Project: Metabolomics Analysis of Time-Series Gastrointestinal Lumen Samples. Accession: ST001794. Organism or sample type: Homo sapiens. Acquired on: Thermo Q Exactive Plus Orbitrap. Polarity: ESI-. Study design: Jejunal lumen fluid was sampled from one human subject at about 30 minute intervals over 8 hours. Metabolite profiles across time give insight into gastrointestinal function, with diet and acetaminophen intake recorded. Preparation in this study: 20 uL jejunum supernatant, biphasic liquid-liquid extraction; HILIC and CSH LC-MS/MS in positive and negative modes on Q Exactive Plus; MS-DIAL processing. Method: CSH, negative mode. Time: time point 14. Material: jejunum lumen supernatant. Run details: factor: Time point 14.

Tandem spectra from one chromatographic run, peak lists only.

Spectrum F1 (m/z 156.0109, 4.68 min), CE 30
```
79.980/4%
92.049/49%
156.011/100%
```

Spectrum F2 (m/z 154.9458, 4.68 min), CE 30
```
72.991/2%
147.816/1%
154.946/100%
```

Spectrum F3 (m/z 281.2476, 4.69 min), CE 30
```
197.114/3%
281.248/100%
```

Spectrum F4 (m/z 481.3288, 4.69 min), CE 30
```
304.205/100%
335.401/25%
364.342/26%
391.230/30%
```

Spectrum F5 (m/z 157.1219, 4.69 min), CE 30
```
75.007/4%
93.052/11%
98.938/14%
113.095/4%
113.924/70%
157.122/100%
```

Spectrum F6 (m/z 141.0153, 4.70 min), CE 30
```
72.986/100%
128.407/91%
```

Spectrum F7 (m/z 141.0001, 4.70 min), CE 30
```
105.480/100%
108.391/98%
110.139/97%
121.087/85%
121.277/85%
```

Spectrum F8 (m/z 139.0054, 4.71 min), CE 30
```
71.265/5%
96.958/100%
139.005/32%
```

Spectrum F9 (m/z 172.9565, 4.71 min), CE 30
```
154.946/100%
172.956/20%
```

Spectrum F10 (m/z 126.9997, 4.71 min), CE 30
```
76.796/100%
```

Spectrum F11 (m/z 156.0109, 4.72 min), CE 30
```
78.972/2%
79.979/3%
92.049/45%
156.011/100%
```

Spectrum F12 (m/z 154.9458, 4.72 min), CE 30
```
72.992/2%
104.554/1%
109.439/1%
154.946/100%
```

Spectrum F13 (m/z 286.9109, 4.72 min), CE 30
```
214.913/6%
232.924/100%
```

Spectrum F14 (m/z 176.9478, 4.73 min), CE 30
```
94.979/8%
156.941/100%
158.937/7%
176.947/20%
```

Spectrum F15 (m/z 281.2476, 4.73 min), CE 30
```
281.247/100%
```

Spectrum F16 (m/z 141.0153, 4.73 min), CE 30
```
70.438/89%
78.838/100%
```

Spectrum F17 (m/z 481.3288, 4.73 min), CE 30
```
70.297/27%
74.642/32%
79.209/34%
127.100/28%
193.699/28%
198.307/100%
232.300/34%
244.786/31%
301.482/31%
465.446/28%
```

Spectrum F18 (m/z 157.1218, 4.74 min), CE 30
```
75.007/4%
93.052/11%
98.937/15%
113.096/3%
113.925/68%
157.122/100%
```

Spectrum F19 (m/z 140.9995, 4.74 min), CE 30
```
74.337/90%
96.293/89%
100.872/100%
107.689/86%
118.677/86%
```

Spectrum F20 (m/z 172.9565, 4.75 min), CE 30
```
154.946/100%
172.956/21%
```

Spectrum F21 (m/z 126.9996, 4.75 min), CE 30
```
79.379/100%
101.740/96%
113.031/81%
123.704/98%
```

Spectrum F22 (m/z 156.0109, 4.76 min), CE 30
```
78.972/2%
92.049/46%
156.011/100%
```

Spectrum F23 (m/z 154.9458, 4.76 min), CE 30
```
72.992/4%
154.946/100%
```

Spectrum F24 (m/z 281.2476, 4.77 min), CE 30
```
199.343/1%
281.248/100%
```

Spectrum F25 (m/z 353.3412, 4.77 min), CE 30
```
88.333/1%
353.341/100%
```

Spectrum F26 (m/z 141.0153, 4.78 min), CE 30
```
110.116/100%
122.810/99%
```

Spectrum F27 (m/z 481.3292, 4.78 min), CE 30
```
78.383/93%
117.982/88%
121.299/84%
134.268/94%
203.084/100%
```

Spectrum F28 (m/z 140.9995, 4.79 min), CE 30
```
72.464/100%
110.247/82%
```

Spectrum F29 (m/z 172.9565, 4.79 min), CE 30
```
154.946/100%
172.956/19%
```

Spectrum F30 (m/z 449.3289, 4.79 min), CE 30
```
191.063/5%
203.078/9%
208.795/5%
217.002/6%
353.341/100%
```

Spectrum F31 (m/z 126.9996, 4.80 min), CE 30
```
126.903/100%
```

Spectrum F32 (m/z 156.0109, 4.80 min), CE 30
```
79.979/3%
92.049/46%
156.011/100%
```

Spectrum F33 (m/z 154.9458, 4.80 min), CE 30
```
70.473/1%
72.991/2%
154.946/100%
```

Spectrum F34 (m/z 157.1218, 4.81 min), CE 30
```
75.007/3%
93.052/9%
96.975/2%
98.938/14%
113.925/50%
157.122/100%
```

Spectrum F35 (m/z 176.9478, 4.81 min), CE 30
```
94.979/6%
156.941/100%
158.938/9%
176.948/21%
```

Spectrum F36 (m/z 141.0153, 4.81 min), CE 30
```
78.542/100%
122.118/89%
```

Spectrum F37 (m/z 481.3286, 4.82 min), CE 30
```
82.574/87%
113.164/83%
124.983/80%
203.073/100%
```

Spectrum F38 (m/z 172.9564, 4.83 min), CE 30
```
154.946/100%
172.956/19%
```

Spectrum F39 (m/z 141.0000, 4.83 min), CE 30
```
79.190/100%
84.281/80%
93.119/80%
97.220/73%
```

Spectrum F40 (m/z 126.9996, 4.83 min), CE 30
```
120.329/96%
121.583/100%
```

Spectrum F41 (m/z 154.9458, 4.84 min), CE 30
```
72.991/3%
113.060/1%
154.946/100%
```

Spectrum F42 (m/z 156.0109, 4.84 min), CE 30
```
79.979/4%
92.049/45%
156.011/100%
```

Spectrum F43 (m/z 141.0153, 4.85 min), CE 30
```
100.396/100%
114.786/75%
```

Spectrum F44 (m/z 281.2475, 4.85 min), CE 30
```
201.224/1%
281.247/100%
```

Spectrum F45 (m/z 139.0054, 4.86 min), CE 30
```
96.958/100%
139.005/28%
```

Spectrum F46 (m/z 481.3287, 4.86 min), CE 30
```
96.894/26%
122.111/26%
391.233/100%
461.117/30%
```

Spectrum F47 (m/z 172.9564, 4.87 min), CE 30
```
154.946/100%
172.956/21%
```

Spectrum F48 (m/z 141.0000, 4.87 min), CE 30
```
95.033/100%
105.210/88%
```

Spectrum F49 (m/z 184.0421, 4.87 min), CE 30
```
76.968/6%
94.979/2%
166.031/10%
166.798/1%
182.026/2%
184.042/100%
```

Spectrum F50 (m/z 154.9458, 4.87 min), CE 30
```
72.072/1%
72.991/2%
80.916/1%
154.946/100%
```

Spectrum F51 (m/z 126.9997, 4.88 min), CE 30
```
89.579/100%
119.064/86%
```
